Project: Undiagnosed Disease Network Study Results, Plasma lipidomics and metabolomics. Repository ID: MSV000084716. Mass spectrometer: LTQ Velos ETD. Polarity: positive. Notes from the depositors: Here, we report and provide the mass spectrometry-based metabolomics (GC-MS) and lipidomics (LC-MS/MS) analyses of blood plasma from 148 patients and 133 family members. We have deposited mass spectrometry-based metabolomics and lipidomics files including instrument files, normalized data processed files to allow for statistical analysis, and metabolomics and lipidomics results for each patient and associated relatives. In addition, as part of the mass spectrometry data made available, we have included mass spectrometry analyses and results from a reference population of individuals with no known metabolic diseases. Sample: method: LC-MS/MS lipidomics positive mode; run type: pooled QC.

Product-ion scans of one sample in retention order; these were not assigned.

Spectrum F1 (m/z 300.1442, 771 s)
112.992	84
115.088	128
123.104	117
127.978	184
153.105	106
159.077	203
168.005	132
181.859	116
186.027	90
206.194	130
226.167	322
240.265	519
241.095	171
243.199	181
244.226	102
254.187	311
258.115	140
259.117	120
265.212	253
282.102	623
283.124	999
285.313	107

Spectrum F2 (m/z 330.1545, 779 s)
138.124	43
145.090	80
165.030	35
168.979	47
186.055	169
186.975	28
207.083	999
209.024	33
230.889	32
238.136	27
245.020	48
252.298	54
253.144	27
256.139	83
268.222	175
269.284	113
270.095	33
271.137	51
272.254	143
294.998	44
312.159	160
313.193	302

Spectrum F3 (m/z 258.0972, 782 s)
104.117	85
111.104	77
129.045	53
137.122	93
168.087	54
178.126	62
186.038	44
187.157	62
190.007	73
197.052	74
197.812	168
198.987	210
200.122	43
212.134	214
213.172	75
216.122	53
216.762	95
222.120	105
224.105	34
230.101	55
240.107	387
241.101	999

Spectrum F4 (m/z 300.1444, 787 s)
98.094	52
100.136	79
110.107	102
114.036	92
128.106	55
167.971	85
175.203	79
177.072	313
200.029	85
202.005	40
212.172	71
221.991	89
239.934	148
242.013	58
244.242	77
250.229	62
254.068	202
256.066	295
258.280	92
271.994	146
282.226	636
283.204	999

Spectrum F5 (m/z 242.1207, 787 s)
86.979	40
97.089	51
98.077	50
106.041	90
110.031	47
111.065	122
121.089	50
122.926	69
128.078	108
128.992	95
135.936	44
142.011	79
179.942	36
181.913	671
182.966	170
196.247	130
200.255	252
200.982	40
203.888	37
206.197	51
224.256	999
225.237	230

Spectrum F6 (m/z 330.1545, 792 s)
136.989	26
145.046	71
164.942	35
167.168	27
186.020	283
187.033	74
188.136	41
207.081	999
245.213	36
254.185	31
255.131	38
258.060	31
267.210	28
268.200	240
269.206	93
270.201	55
272.319	127
284.169	38
295.195	88
311.274	34
312.298	151
313.223	159

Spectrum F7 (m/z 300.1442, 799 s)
73.105	109
102.014	98
113.977	79
137.019	138
139.072	152
146.056	74
156.019	112
161.156	148
185.189	90
200.109	75
214.257	122
215.093	144
222.924	138
226.914	98
228.110	70
240.182	252
243.276	188
254.312	401
265.227	381
282.214	803
283.242	999
284.226	144

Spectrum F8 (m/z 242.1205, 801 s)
108.140	183
113.121	47
121.059	96
123.002	50
163.165	73
165.886	99
167.841	40
170.081	35
171.084	73
182.130	827
196.100	124
197.105	131
197.999	39
200.173	455
206.192	103
210.267	39
211.833	214
213.091	69
218.927	52
223.190	115
224.082	999
225.178	496

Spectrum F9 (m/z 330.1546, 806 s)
123.096	45
145.113	75
168.944	36
186.030	338
187.052	97
207.076	999
213.161	34
217.234	39
252.136	41
254.293	111
256.173	125
258.090	65
268.222	196
269.297	76
270.167	108
272.075	194
284.177	43
288.282	53
295.064	37
302.152	51
312.181	445
313.162	245

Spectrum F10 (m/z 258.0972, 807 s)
80.956	45
104.138	60
117.145	31
141.107	32
151.193	35
152.087	36
170.156	29
182.173	35
183.214	118
184.157	49
186.178	64
198.186	184
198.939	224
201.089	70
215.193	49
216.087	104
217.031	136
222.999	55
231.047	77
239.230	35
240.146	563
241.184	999

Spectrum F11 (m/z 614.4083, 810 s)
415.208	20
529.139	6
530.138	7
556.357	6
579.456	11
584.458	6
596.429	28
597.489	104
614.402	999

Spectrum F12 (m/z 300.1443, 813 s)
96.081	90
99.983	67
132.994	33
136.919	61
140.020	82
161.069	34
196.166	28
197.136	59
198.160	179
204.186	125
212.207	113
214.893	82
232.263	63
240.026	235
254.282	152
258.125	45
259.226	33
263.893	80
264.732	81
281.179	33
282.189	633
283.161	999

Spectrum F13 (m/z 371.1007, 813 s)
91.057	16
149.045	60
167.055	10
266.999	511
268.978	35
281.051	88
285.010	999
299.062	67
339.040	26
355.070	861

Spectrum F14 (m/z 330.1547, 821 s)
138.056	40
145.054	111
165.946	38
180.977	43
186.059	267
195.184	50
197.077	46
206.164	39
207.136	999
245.054	53
256.175	42
264.209	41
268.213	212
269.229	59
270.068	89
271.041	114
272.120	59
295.045	78
302.715	42
312.004	264
313.164	327
330.155	163

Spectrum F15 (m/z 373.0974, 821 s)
120.868	70
125.155	69
130.009	73
133.011	69
186.059	165
238.951	69
266.997	108
268.003	74
268.996	333
276.712	89
285.009	243
286.010	171
287.007	872
341.037	103
341.712	64
357.068	999

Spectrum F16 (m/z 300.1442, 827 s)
98.969	203
101.030	113
106.072	116
123.031	68
133.059	42
145.080	30
153.944	104
159.199	75
164.798	66
168.049	105
178.117	33
185.993	148
195.228	122
196.017	64
230.146	66
240.297	33
241.132	91
246.133	91
258.020	57
265.114	112
280.120	78
283.236	999

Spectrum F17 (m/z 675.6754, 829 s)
125.000	26
184.073	999
185.077	292
186.078	129

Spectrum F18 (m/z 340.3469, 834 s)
98.081	14
111.131	12
112.126	15
143.147	17
150.148	15
167.137	15
178.065	12
185.101	23
199.232	18
214.249	12
227.254	19
228.211	19
241.287	15
255.282	20
256.284	22
269.338	15
284.315	48
298.200	17
303.367	22
305.310	445
322.290	105
323.312	999

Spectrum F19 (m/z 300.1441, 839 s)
79.965	49
123.013	138
126.975	132
141.031	142
152.853	102
157.031	109
167.989	55
169.122	57
194.160	53
199.974	153
205.256	46
217.979	129
221.968	48
223.041	85
239.126	72
240.111	193
241.130	220
242.118	356
255.232	74
278.823	173
282.131	884
283.054	999

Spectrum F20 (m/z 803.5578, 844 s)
161.141	12
184.073	70
203.142	18
219.174	999
220.178	741
221.181	166
389.961	11
405.325	13
447.082	10
511.009	14
569.864	12
595.589	13
658.949	11
661.904	14

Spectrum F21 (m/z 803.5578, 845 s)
203.082	79
204.115	44
219.119	999
220.128	771
221.139	200
504.299	12
505.216	16
559.938	15
561.101	27
562.245	24
673.117	11
674.294	19
729.173	37
730.399	90
784.480	38
785.582	145
786.443	276

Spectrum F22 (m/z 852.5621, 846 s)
184.131	201
221.088	139
478.104	148
578.559	133
579.824	186
634.395	296
676.427	288
689.258	149
722.548	234
740.522	141
749.446	173
763.467	175
767.033	190
768.020	136
792.929	443
793.644	314
794.383	574
796.347	136
810.818	149
816.529	352
834.485	999
835.507	653

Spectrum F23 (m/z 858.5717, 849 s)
184.077	127
422.117	520
604.440	183
640.195	944
675.576	450
722.264	388
742.541	138
772.966	169
784.534	141
797.966	388
798.810	748
799.460	999
808.604	169
814.490	171
820.628	232
822.340	615
826.566	262
828.770	145
840.306	702
841.586	321
848.960	152
850.267	154

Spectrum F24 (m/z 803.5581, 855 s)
184.160	20
203.082	59
204.201	46
219.127	999
220.202	806
221.219	176
413.361	49
505.288	12
560.219	13
561.206	29
562.220	28
673.440	18
679.598	11
719.169	17
727.913	11
729.378	39
730.426	82
745.578	15
773.490	13
784.393	50
785.473	182
786.420	341

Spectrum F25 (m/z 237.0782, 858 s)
73.077	37
95.102	37
97.072	41
104.039	764
105.079	70
109.116	90
119.120	39
123.092	62
149.127	42
151.072	41
153.150	29
161.158	42
171.058	74
175.228	53
177.159	70
195.231	73
195.991	32
208.985	64
209.933	82
218.130	122
219.120	999
220.063	98

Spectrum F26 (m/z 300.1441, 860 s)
88.011	32
95.093	31
129.967	97
137.014	52
142.988	48
152.871	41
166.092	45
168.059	116
215.014	33
222.211	47
228.064	52
229.096	31
239.987	109
248.200	39
254.291	50
256.183	99
264.297	87
265.187	38
272.044	43
281.957	185
283.147	999
284.093	30

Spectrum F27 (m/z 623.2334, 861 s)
143.046	42
169.042	61
173.171	44
181.083	53
183.063	50
197.071	57
199.151	45
213.170	42
313.208	230
337.282	163
367.306	61
502.915	42
511.172	149
537.846	78
549.295	62
563.080	118
565.266	80
567.255	999
576.919	42
604.820	150
605.513	185
614.922	65

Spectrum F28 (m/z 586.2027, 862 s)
237.080	764
238.080	458
239.076	999
240.076	232
241.073	225
249.283	30
313.097	93
315.092	41
370.237	26
424.253	26
494.930	26
521.372	26
567.187	30

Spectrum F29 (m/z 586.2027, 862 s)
237.091	123
238.030	78
239.047	240
240.121	50
241.121	43
311.345	15
313.146	28
315.212	14
357.115	17
373.113	24
374.217	28
374.975	29
387.121	18
501.674	27
526.050	24
527.389	35
535.178	44
536.430	202
537.120	999
567.180	29
568.464	54
569.420	31

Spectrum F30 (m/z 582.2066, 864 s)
237.066	460
311.063	51
355.131	12
371.064	75
385.175	15
445.119	13
532.481	148
533.129	999

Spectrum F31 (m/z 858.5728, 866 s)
184.032	73
478.742	89
675.512	98
722.901	82
770.687	79
772.619	120
773.259	270
774.008	182
795.683	88
798.217	151
799.435	999
800.709	102
802.584	75
804.428	75
808.374	113
820.353	100
822.547	179
826.682	208
833.273	80
839.404	93
840.575	465
841.465	160

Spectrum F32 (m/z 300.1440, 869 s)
81.111	30
106.089	52
109.099	115
124.076	347
168.070	438
195.115	103
199.193	33
211.173	47
216.202	79
223.109	45
224.155	107
237.116	139
240.252	149
241.213	101
241.868	50
258.720	193
264.776	272
282.353	999
283.274	826
291.065	290

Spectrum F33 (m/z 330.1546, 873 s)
107.130	25
113.908	33
122.909	24
124.042	49
144.935	85
186.000	196
191.081	34
198.223	25
207.126	999
244.918	48
258.211	45
268.270	272
269.308	92
270.201	100
271.182	61
272.290	43
273.206	36
285.186	70
295.221	38
311.303	87
312.204	230
313.270	323

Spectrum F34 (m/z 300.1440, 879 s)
106.009	171
113.939	51
123.022	41
143.100	105
165.183	49
166.162	37
167.004	85
175.027	120
182.136	91
206.775	40
237.183	144
238.094	44
240.024	283
241.011	152
242.066	36
245.112	51
254.219	134
259.056	149
268.223	51
280.163	98
282.184	794
283.250	999

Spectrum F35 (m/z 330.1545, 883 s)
141.118	39
144.971	61
181.179	40
182.975	59
186.038	278
186.991	49
200.114	39
206.078	46
207.099	999
245.042	49
252.161	42
253.024	63
254.097	54
256.053	48
268.285	132
269.247	65
270.133	82
272.160	138
295.021	43
311.250	59
312.270	133
313.136	260

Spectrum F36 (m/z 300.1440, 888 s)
98.092	32
99.099	22
106.029	41
114.095	52
166.011	30
168.170	100
179.036	80
183.081	33
190.907	106
197.209	74
200.006	33
211.191	54
222.241	111
239.995	324
242.848	55
265.310	84
266.265	54
268.996	144
272.264	31
280.337	60
282.138	793
283.228	999

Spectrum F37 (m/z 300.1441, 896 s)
114.096	86
124.158	46
126.931	66
133.073	47
152.082	143
152.957	129
168.970	50
179.998	180
181.087	57
199.165	157
200.093	54
213.212	44
224.217	98
225.953	81
231.164	87
241.246	155
244.272	91
254.247	131
255.199	131
258.152	112
265.130	97
283.151	999

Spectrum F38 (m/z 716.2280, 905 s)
149.045	122
167.056	37
184.073	74
221.084	57
223.064	123
225.043	76
237.079	669
266.998	108
281.051	242
285.010	244
299.061	192
300.835	32
341.018	425
355.070	999
359.029	355
371.101	48
415.048	31
429.089	177
532.456	81
585.847	32
656.455	32
709.403	32

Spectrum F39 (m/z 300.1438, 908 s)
84.099	65
106.086	99
121.121	43
164.858	45
167.970	67
172.119	22
177.836	44
185.195	70
195.168	85
196.171	46
204.103	93
207.229	24
211.018	160
223.073	54
224.246	65
250.264	23
258.283	40
268.122	36
268.731	71
277.238	45
282.128	768
283.223	999

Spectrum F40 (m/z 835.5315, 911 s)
111.986	57
146.982	128
184.073	999
185.077	100
196.246	58
235.893	55
258.271	59
274.159	73
276.150	58
291.983	77
397.208	68
464.233	74
567.445	181
635.580	66
645.133	61
652.495	199
723.764	66
750.496	93
820.492	66

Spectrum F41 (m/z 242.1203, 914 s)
59.091	73
81.065	140
106.033	64
121.026	78
124.052	98
132.825	74
135.093	109
154.113	44
154.945	71
159.875	76
167.034	52
168.886	191
181.196	71
182.087	999
183.128	167
184.232	58
199.104	84
200.126	138
205.090	66
206.186	85
224.162	764
225.176	425

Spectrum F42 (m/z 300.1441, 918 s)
94.124	171
114.111	66
131.049	160
133.063	159
146.115	100
164.087	72
166.884	267
171.208	223
177.026	83
186.772	127
212.169	245
213.035	161
222.236	77
233.102	230
238.949	64
239.988	153
243.919	164
257.212	277
258.278	130
265.277	123
282.297	999
283.288	848

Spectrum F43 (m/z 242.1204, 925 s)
89.093	62
96.875	85
98.112	202
111.144	80
120.840	56
123.139	70
130.079	60
142.068	92
165.075	89
166.141	88
169.036	143
182.137	569
183.106	502
197.220	71
200.123	557
200.916	65
205.129	150
206.040	117
207.071	160
223.182	118
224.274	999
225.198	484

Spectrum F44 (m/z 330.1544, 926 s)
136.868	63
144.998	64
165.095	45
184.181	27
186.055	257
186.997	41
207.125	999
253.054	33
256.125	45
258.131	104
259.174	29
264.935	29
267.140	43
268.245	237
269.229	76
270.138	34
271.086	32
272.109	114
284.280	46
295.108	47
312.176	98
313.178	239

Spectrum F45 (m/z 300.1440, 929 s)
108.985	123
123.108	103
126.892	62
132.991	113
135.854	76
167.924	66
178.128	121
179.080	110
195.012	109
212.080	56
214.850	110
228.173	300
236.066	173
241.001	65
260.156	216
265.271	62
266.256	132
272.157	156
276.818	49
281.048	86
282.230	285
283.249	999

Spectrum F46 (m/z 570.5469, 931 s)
121.078	43
122.989	40
134.966	102
136.984	43
144.114	19
149.018	38
151.095	37
153.027	42
158.201	23
165.137	19
172.086	33
207.207	42
225.144	409
254.220	222
271.227	61
272.231	999
328.292	135
371.222	50
496.434	129
514.313	57
552.447	41
553.378	156

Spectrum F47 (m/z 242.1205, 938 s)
74.102	61
110.084	33
112.032	34
119.016	82
121.104	61
121.987	30
123.165	41
128.060	28
139.943	48
153.163	39
160.189	30
165.999	75
167.185	28
182.012	999
183.114	200
184.167	185
186.110	44
197.186	44
200.059	55
206.240	231
224.227	748
225.123	277

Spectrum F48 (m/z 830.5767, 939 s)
184.082	207
185.078	97
347.804	69
570.534	82
621.435	70
626.426	95
645.444	146
674.376	101
684.426	89
685.453	267
710.484	86
730.229	74
744.487	78
745.238	296
756.652	87
770.429	284
771.536	237
772.556	74
784.619	74
794.330	115
812.558	999
813.722	213

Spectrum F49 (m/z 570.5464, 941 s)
121.018	94
123.042	124
134.986	262
137.100	78
149.080	101
151.085	54
153.161	44
158.192	69
163.032	89
207.151	108
223.245	48
225.162	983
226.160	77
254.286	485
371.344	71
458.211	96
496.493	327
513.356	197
514.256	999
515.343	79
552.370	58
553.370	244

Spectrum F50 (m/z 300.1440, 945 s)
99.016	165
114.117	103
123.026	274
123.983	177
139.109	95
144.187	102
152.141	220
168.083	315
168.951	95
184.152	282
201.140	178
240.066	219
240.938	232
242.952	151
245.276	123
247.262	225
254.201	277
259.050	142
265.066	384
266.098	105
272.868	368
283.158	999

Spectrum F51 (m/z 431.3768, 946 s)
149.051	56
163.054	138
164.161	131
165.032	999
166.047	722
167.011	638
176.057	54
177.132	82
191.110	105
192.095	69
193.062	62
205.084	179
206.077	169
207.080	152
219.110	109
220.117	95
221.098	78
234.158	53
402.317	315
403.319	318
412.338	277
413.311	495

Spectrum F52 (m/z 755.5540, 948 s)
95.085	17
109.101	13
121.101	12
125.000	26
184.073	999
185.077	128
225.222	25
272.297	28
299.258	25
346.333	19
359.329	19
570.548	436

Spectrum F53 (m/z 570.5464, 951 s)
120.990	54
123.034	50
125.080	26
135.014	96
137.034	48
149.043	47
151.104	33
153.058	33
158.168	34
163.080	45
207.153	55
225.148	466
254.244	219
271.283	73
272.283	999
283.243	26
328.353	144
371.264	31
496.502	164
514.513	32
553.403	88
570.542	482

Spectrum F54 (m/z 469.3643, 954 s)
137.032	20
262.280	16
281.303	20
283.096	15
296.031	18
329.194	121
351.252	21
357.196	19
365.247	30
368.270	15
385.159	21
395.302	18
401.228	14
409.303	97
411.352	66
414.046	25
423.361	20
427.099	21
451.322	154
452.290	161
460.856	171
469.363	999

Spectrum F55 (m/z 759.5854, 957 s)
94.961	51
184.073	999
185.077	244
186.077	196
246.234	50
281.051	75
440.930	62
477.988	51
517.999	51
532.975	57
546.128	54
640.455	82
695.818	63
700.335	59

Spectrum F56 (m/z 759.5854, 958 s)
184.042	370
281.071	295
282.098	141
283.211	156
430.052	202
492.296	176
503.274	164
504.100	236
505.122	126
570.429	196
572.539	170
573.315	124
640.400	144
697.489	433
699.421	716
700.438	515
701.442	852
723.345	260
725.512	148
740.797	181
741.621	999
742.530	495

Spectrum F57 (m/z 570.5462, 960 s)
121.007	36
122.976	45
125.077	30
135.026	100
136.995	51
144.079	32
149.029	72
151.100	38
153.087	43
158.081	35
163.129	28
167.076	23
207.087	52
225.108	471
254.193	226
271.332	81
272.208	999
283.230	25
328.328	172
496.509	105
514.457	30
553.426	23

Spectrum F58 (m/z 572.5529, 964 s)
121.030	54
123.003	66
135.017	141
136.051	83
137.053	74
148.997	67
150.043	53
151.058	56
207.150	60
225.157	432
226.168	369
227.260	54
254.267	248
255.243	230
272.254	999
273.264	984
274.257	94
328.291	119
329.285	204
497.458	221
498.532	65
515.487	62

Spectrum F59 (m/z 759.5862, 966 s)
184.103	460
281.057	574
282.107	166
283.141	238
299.133	149
431.133	184
503.200	332
504.170	227
505.157	167
570.515	179
573.457	148
635.479	213
636.424	185
657.396	161
671.594	287
685.526	155
699.588	415
700.572	215
701.564	437
715.554	171
723.632	286
741.578	999

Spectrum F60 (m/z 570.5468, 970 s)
121.082	58
125.082	26
135.089	113
137.111	61
149.159	67
151.132	49
153.146	22
158.168	25
163.018	37
207.240	47
225.202	436
226.136	50
254.287	215
272.315	999
310.357	23
328.314	130
371.224	44
496.522	159
514.522	37
552.444	22
553.438	175
570.544	480

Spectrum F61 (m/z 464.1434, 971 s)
149.045	271
162.993	68
277.274	51
304.704	66
341.014	243
342.016	160
343.015	999
356.698	64
359.027	105
360.030	87
361.026	841
373.226	56
405.237	59
431.087	448

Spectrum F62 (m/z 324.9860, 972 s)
123.026	156
137.151	103
139.108	101
149.030	129
151.129	188
156.973	77
179.106	150
183.099	306
192.215	89
193.046	100
251.293	154
264.116	110
265.082	189
266.183	73
267.184	168
268.205	66
279.265	360
289.059	180
291.106	68
293.220	72
306.204	202
307.178	999

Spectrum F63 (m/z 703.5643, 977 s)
183.996	999
185.015	294
186.025	117
684.567	46
685.526	143
